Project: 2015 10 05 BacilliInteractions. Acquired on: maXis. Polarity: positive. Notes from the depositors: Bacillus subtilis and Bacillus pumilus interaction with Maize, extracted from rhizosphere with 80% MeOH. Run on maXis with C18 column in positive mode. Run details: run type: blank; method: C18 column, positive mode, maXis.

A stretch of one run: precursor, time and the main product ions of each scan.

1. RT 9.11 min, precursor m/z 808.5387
Top: m/z 102.067; 124.080; 146.093; 168.106
High: m/z 117.089; 133.086; 164.092; 175.130; 186.123; 190.118; 193.110; 233.174; 409.264; 438.285; 447.289; 467.804; 563.375; 621.408

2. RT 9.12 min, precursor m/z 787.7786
Top: m/z 117.091; 124.079; 133.084; 146.094; 168.105; 177.112; 190.120
High: m/z 102.067; 153.101; 175.131; 207.786; 233.171; 380.245; 467.803; 505.331; 563.368; 679.459; 737.508

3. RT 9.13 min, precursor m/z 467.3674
Top: m/z 467.367
Low: m/z 104.963; 121.100; 129.055; 141.024; 170.094; 200.122; 227.208; 240.082; 254.101; 274.114; 281.147; 287.174; 302.296; 329.939; 374.209; 410.207; 465.176

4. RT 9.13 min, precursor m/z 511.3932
Top: m/z 511.393
Mid: m/z 121.069; 137.055; 172.096; 178.058; 186.116; 200.859; 203.928; 208.092; 217.040; 254.095; 261.029; 268.106; 340.976; 359.225; 367.128; 469.370; 508.568

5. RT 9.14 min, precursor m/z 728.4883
Top: m/z 102.066; 124.079; 146.093
High: m/z 117.090; 133.086; 164.092; 168.105; 175.131; 188.100; 212.135; 233.175; 351.221; 447.289; 505.333; 525.343; 563.373; 621.407; 679.459

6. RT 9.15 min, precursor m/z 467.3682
Top: m/z 467.368
Mid: m/z 104.969; 111.044; 132.990; 145.021; 156.891; 161.011; 172.098; 217.106; 262.969; 284.806; 293.222; 314.170; 323.088; 385.294; 406.692; 447.122
Low: m/z 269.114

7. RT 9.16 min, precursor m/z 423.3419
Top: m/z 423.343
Mid: m/z 86.105; 87.047; 88.044; 91.056; 93.072; 123.117; 167.051; 169.054; 171.133; 172.094; 172.141; 173.099; 186.986; 196.996; 198.985; 201.861; 270.146

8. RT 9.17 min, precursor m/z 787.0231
Top: m/z 102.067; 124.079; 133.086; 146.094; 164.093; 190.118; 193.110; 207.787; 438.284
High: m/z 89.058; 117.091; 168.108; 177.116; 183.107; 186.121; 212.132; 429.277; 737.503

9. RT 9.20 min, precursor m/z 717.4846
Top: m/z 102.068; 117.090; 124.079; 133.087; 146.092; 168.106; 190.118; 438.290
High: m/z 80.054; 144.077; 177.111; 371.239; 496.325; 496.830; 505.329; 583.903; 612.407; 679.460

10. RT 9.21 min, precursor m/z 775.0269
Top: m/z 124.081; 146.093; 168.106; 190.119; 447.289
High: m/z 80.053; 102.067; 117.090; 133.085; 175.132; 177.112; 193.112; 233.173; 380.241; 409.262; 496.829; 621.412; 737.500

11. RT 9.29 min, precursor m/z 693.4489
Top: m/z 124.079; 146.093; 168.105; 177.111; 693.450
High: m/z 102.067; 117.091; 133.083; 175.131; 190.117; 193.110
Mid: m/z 179.104; 211.093; 233.172; 447.291; 505.339; 612.913; 679.442

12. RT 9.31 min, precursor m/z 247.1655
Top: m/z 124.087
High: m/z 148.087
Mid: m/z 101.057; 107.059; 125.088; 165.112
Low: m/z 130.090; 137.058; 149.084; 186.108; 190.092

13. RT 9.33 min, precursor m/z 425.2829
Top: m/z 425.282
Mid: m/z 121.109; 123.990; 153.022; 167.064; 172.095; 172.992; 185.011; 203.018; 203.057; 239.150; 255.120; 261.086; 275.096; 283.097; 339.157; 378.308; 423.341

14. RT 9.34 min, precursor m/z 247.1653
Top: m/z 124.086
High: m/z 148.086
Mid: m/z 87.045; 107.058; 125.088; 149.086; 165.111
Low: m/z 88.074; 101.058; 108.065; 130.086; 131.083; 136.093; 166.118; 172.101; 189.111

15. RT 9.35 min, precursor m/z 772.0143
Top: m/z 102.067; 124.079; 146.094; 168.106; 505.328; 621.415
High: m/z 80.056; 117.091; 133.085; 190.119; 380.241; 409.263; 438.277; 496.323; 554.364; 563.372; 679.446; 737.493

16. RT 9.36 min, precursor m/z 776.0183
Top: m/z 102.067; 117.090; 124.079; 146.093; 168.106; 186.120; 190.120; 233.172; 244.163; 679.451
High: m/z 175.131; 177.111; 193.109; 207.789; 380.243; 389.250; 467.300; 737.493

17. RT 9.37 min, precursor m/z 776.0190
Top: m/z 102.067; 124.081; 146.094; 168.107; 186.123; 621.418
High: m/z 117.091; 133.085; 149.083; 175.130; 193.108; 207.786; 380.242; 409.261; 447.290; 505.329; 525.346; 679.456

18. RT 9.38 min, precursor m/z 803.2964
Top: m/z 102.066; 124.081; 146.092; 168.106; 190.118
High: m/z 117.088; 133.084; 177.110; 186.123; 193.111; 198.118; 199.125; 212.130; 389.249; 467.303; 505.327; 679.458; 795.534

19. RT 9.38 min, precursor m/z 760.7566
Top: m/z 102.067; 124.080; 146.092; 168.105; 438.284
High: m/z 117.090; 164.095; 175.131; 177.112; 190.119; 409.261; 447.289; 467.296; 505.330; 525.847; 554.370; 679.452; 737.498

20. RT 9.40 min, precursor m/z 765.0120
Top: m/z 124.080; 146.093; 168.106
High: m/z 102.067; 117.091; 133.084; 164.093; 177.112; 186.125; 190.119; 193.111; 342.219; 409.267; 447.287; 525.351; 621.411; 679.451; 737.501

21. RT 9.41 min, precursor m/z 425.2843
Top: m/z 425.284
Mid: m/z 82.945; 116.968; 146.060; 184.892; 199.024; 205.185; 239.089; 256.102; 266.206; 289.174; 312.319; 331.088; 337.168; 340.223; 342.166; 423.233; 423.263

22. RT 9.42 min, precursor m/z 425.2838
Top: m/z 425.280
Mid: m/z 130.995; 132.008; 151.073; 155.013; 160.999; 166.999; 169.014; 172.102; 173.108; 174.987; 184.890; 185.011; 201.020; 225.050; 231.063; 234.144; 423.334

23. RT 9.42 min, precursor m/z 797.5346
Top: m/z 102.067; 124.081; 146.092
High: m/z 115.073; 117.092; 133.086; 168.107; 186.124; 190.119; 193.112; 232.130; 233.175; 389.250; 409.262; 438.281; 496.325; 621.410; 795.533

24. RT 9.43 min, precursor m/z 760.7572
Top: m/z 102.067; 117.091; 124.080; 146.094; 168.106; 190.120; 621.414
High: m/z 133.085; 149.085; 207.786; 409.261; 438.289; 447.286; 496.324; 505.331; 563.374; 679.446; 737.495

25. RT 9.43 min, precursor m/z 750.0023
Top: m/z 102.066; 124.080; 146.093; 168.107
High: m/z 117.091; 133.087; 177.112; 190.120; 193.109; 212.132; 409.263; 447.289; 496.325; 525.343; 563.374; 679.460; 737.494
Mid: m/z 583.888

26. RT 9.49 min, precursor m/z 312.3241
Top: m/z 312.324
High: m/z 88.074
Mid: m/z 81.072; 102.094; 107.066; 129.075; 147.054; 170.110; 170.928; 175.007; 196.087; 201.109; 205.194; 222.996; 230.149; 266.174; 271.192; 310.261

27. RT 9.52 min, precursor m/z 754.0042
Top: m/z 102.066; 117.091; 124.080; 146.093; 168.105
High: m/z 164.091; 175.132; 177.109; 190.117; 193.110; 212.131; 351.220; 409.262; 525.349; 554.366; 621.410; 679.451; 737.498

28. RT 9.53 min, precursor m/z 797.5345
Top: m/z 102.069; 124.080; 133.085; 146.094; 168.106; 177.112; 233.173; 467.306; 496.322; 554.364
High: m/z 117.091; 175.131; 190.119; 438.285; 525.341; 563.373; 679.450; 795.543

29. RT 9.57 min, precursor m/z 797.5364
Top: m/z 117.091; 124.080; 133.084; 146.094; 166.090; 168.107; 177.111; 190.120
High: m/z 102.067; 144.077; 207.789; 233.172; 380.244; 409.267; 505.330; 554.371; 563.372; 795.529

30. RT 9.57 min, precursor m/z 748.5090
Top: m/z 102.068; 124.080; 146.093; 168.107; 190.120
High: m/z 117.092; 133.084; 157.103; 164.094; 175.130; 177.111; 193.109; 380.242; 467.304; 545.359; 563.374; 621.411; 679.455

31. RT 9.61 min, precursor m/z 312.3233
Top: m/z 312.324
Mid: m/z 97.068; 102.091; 105.059; 172.095; 255.136; 272.162; 281.754
Low: m/z 85.101; 106.064; 124.089; 130.123; 131.059; 187.132; 203.069; 221.083; 228.111; 269.852

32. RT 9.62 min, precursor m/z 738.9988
Top: m/z 124.080; 146.093; 168.105; 190.120; 679.455
High: m/z 133.085; 149.086; 175.112; 177.113; 186.125; 193.110; 291.214; 409.261; 467.307; 525.348; 563.368; 621.414; 737.497

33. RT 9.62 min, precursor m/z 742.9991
Top: m/z 124.080; 146.092
High: m/z 102.066; 117.090; 133.085; 144.076; 149.087; 168.105; 190.118; 208.120; 233.174; 380.244; 409.269; 467.304; 505.331; 563.370; 583.390; 737.496

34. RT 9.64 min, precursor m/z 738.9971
Top: m/z 102.068; 124.080; 146.092; 168.106; 190.120
High: m/z 117.090; 133.086; 149.084; 186.121; 233.175; 380.242; 389.247; 447.289; 467.308; 496.325; 583.382; 621.411; 737.493

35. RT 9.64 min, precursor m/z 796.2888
Top: m/z 102.068; 117.090; 124.080; 146.093; 168.107; 177.114; 186.122; 193.109; 409.259; 438.283; 447.292; 496.824
High: m/z 190.119; 380.245; 496.327; 563.376; 612.408; 679.458

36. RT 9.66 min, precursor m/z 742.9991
Top: m/z 102.068; 124.079; 146.093; 168.106; 190.122
High: m/z 117.091; 175.129; 177.112; 193.112; 233.174; 380.244; 438.287; 447.288; 505.331; 525.345; 525.846; 621.417; 737.497

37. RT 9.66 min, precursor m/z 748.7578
Top: m/z 124.080; 146.093
High: m/z 102.067; 115.075; 117.090; 133.086; 168.107; 175.132; 177.113; 186.125; 190.120; 212.132; 273.180; 409.261; 525.344; 621.414; 679.455; 737.498

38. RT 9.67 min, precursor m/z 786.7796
Top: m/z 102.067; 124.080; 146.093; 168.105; 177.111; 186.124; 190.121; 193.109; 389.248; 438.284; 447.288; 467.304; 554.366; 679.454; 737.497
High: m/z 164.094; 175.133; 212.131

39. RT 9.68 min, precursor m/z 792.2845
Top: m/z 102.067; 117.091; 124.080; 146.095; 168.105; 175.134
High: m/z 183.106; 190.117; 193.110; 273.181; 409.265; 438.277; 505.328; 525.344; 554.365; 554.875; 679.448; 737.499

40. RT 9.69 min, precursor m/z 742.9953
Top: m/z 117.090; 124.079; 146.094; 168.105; 190.118
High: m/z 102.066; 164.092; 186.121; 409.265; 438.280; 447.286; 467.299; 496.331; 505.330; 525.346; 583.382; 621.418; 679.454

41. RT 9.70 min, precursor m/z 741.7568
Top: m/z 102.066; 124.079; 146.092; 168.105
High: m/z 117.091; 133.083; 183.107; 186.119; 190.118; 193.109; 212.131; 380.242; 409.259; 438.285; 447.289; 525.343; 563.371; 737.500

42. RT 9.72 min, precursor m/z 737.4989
Top: m/z 124.080; 146.092
High: m/z 102.067; 117.090; 133.084; 168.105; 177.109; 190.118; 193.113; 233.172; 380.243; 447.286; 496.325; 505.330; 554.359; 563.371; 621.411; 737.493

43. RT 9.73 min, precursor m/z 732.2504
Top: m/z 102.067; 117.090; 124.080; 146.092; 177.114; 190.119
High: m/z 133.085; 149.086; 153.100; 168.106; 207.786; 241.811; 438.286; 467.306; 505.333; 525.851; 563.372; 621.411

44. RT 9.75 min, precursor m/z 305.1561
Top: m/z 305.155
Mid: m/z 101.071; 105.043; 114.096; 122.973; 123.079; 152.089; 161.067; 161.115; 164.066; 200.060; 219.126; 231.175; 243.074; 245.124; 264.105; 265.082; 292.201

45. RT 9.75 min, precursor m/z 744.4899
Top: m/z 102.067; 117.090; 124.079; 146.094; 168.105; 190.119; 744.479
High: m/z 133.085; 193.112; 212.131; 380.245; 409.263; 467.306; 496.827; 563.367; 621.410; 679.459; 737.491

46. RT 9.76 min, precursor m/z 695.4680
Top: m/z 102.067; 124.081; 146.093; 168.105
High: m/z 89.060; 133.087; 149.083; 177.111; 190.119; 193.110; 380.235; 447.292; 496.831; 525.341; 554.367; 612.424; 621.405; 679.460

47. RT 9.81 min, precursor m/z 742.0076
Top: m/z 124.079; 146.092; 168.105; 177.112; 371.236; 389.247; 409.264; 467.306; 563.374; 621.417
High: m/z 117.089; 186.124; 273.179; 447.286; 496.326; 525.350; 679.456; 737.490

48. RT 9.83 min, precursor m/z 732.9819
Top: m/z 102.066; 124.081; 146.093; 168.105; 190.119
High: m/z 117.090; 175.131; 193.111; 233.172; 380.243; 409.266; 438.294; 447.290; 467.308; 496.324; 496.827; 554.362; 621.409

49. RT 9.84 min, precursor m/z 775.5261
Top: m/z 102.066; 124.080; 146.093; 149.085; 177.113
High: m/z 115.074; 117.092; 175.132; 186.119; 190.119; 199.124; 215.143; 351.225; 409.263; 496.326; 525.350; 621.414; 737.494

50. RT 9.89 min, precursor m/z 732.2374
Top: m/z 102.067; 117.091; 124.079; 146.092; 168.104; 175.132; 190.120; 351.218; 467.307; 563.372
High: m/z 186.122; 197.780; 210.110; 215.139; 389.249; 409.264; 438.281; 447.290

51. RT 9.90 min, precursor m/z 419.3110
Top: m/z 149.023; 172.096
High: m/z 150.023; 353.191
Mid: m/z 49.036; 146.952; 155.078; 173.105; 190.110; 202.115; 225.891; 250.115; 254.099; 263.140; 267.736; 291.872; 299.103; 417.261

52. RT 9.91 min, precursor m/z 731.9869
Top: m/z 102.066; 124.081; 133.085; 146.092; 153.099; 168.105; 371.235; 447.289; 467.306; 496.318; 525.350; 621.408
High: m/z 175.130; 177.111; 186.121; 193.110; 554.364; 679.452

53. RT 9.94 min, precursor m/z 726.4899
Top: m/z 124.079; 146.093; 168.106; 380.240
High: m/z 102.068; 117.090; 175.134; 186.121; 190.120; 193.110; 467.299; 505.332; 525.341; 554.366; 612.408; 621.414; 622.417; 679.454

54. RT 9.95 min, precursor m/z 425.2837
Top: m/z 425.284
Mid: m/z 107.086; 108.076; 110.036; 143.133; 144.959; 172.098; 179.094; 180.141; 184.131; 202.888; 210.000; 254.102; 255.098; 331.066; 369.127; 382.211; 422.245

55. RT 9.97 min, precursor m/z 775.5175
Top: m/z 124.079
High: m/z 117.089; 146.093; 168.107; 177.113; 190.116; 215.143; 351.223; 409.261; 438.289; 467.298; 496.828; 505.330; 525.350; 525.845; 563.371; 621.410; 737.499

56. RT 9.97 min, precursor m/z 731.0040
Top: m/z 102.067; 124.079; 146.093; 175.131; 409.263
High: m/z 117.091; 131.087; 164.092; 190.118; 207.790; 233.172; 409.767; 447.289; 496.327; 563.374; 583.886; 621.412; 679.459

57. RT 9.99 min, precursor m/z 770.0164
Top: m/z 102.066; 124.082; 146.094; 168.106; 175.132; 190.120; 233.176
High: m/z 117.090; 133.088; 149.087; 164.092; 186.118; 207.785; 438.285; 438.787; 447.290; 621.409; 737.495

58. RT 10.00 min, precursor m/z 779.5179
Top: m/z 124.079
High: m/z 102.066; 117.091; 146.093; 164.092; 165.079; 168.107; 177.114; 186.122; 380.238; 380.745; 409.263; 409.766; 429.275; 447.283; 554.867; 612.410; 737.490

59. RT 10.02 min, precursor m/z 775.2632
Top: m/z 102.067; 146.093
High: m/z 124.080; 149.085; 175.131; 183.108; 190.117; 193.108; 380.239; 409.268; 467.804; 621.409; 679.452; 737.483
Mid: m/z 177.111; 351.223; 525.849; 583.381

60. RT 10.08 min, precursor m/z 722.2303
Top: m/z 102.068; 117.089; 124.079; 146.092; 168.105; 190.119; 380.247; 447.290; 583.387
High: m/z 186.122; 233.173; 371.237; 409.260; 438.286; 496.323; 496.822; 563.368; 612.903
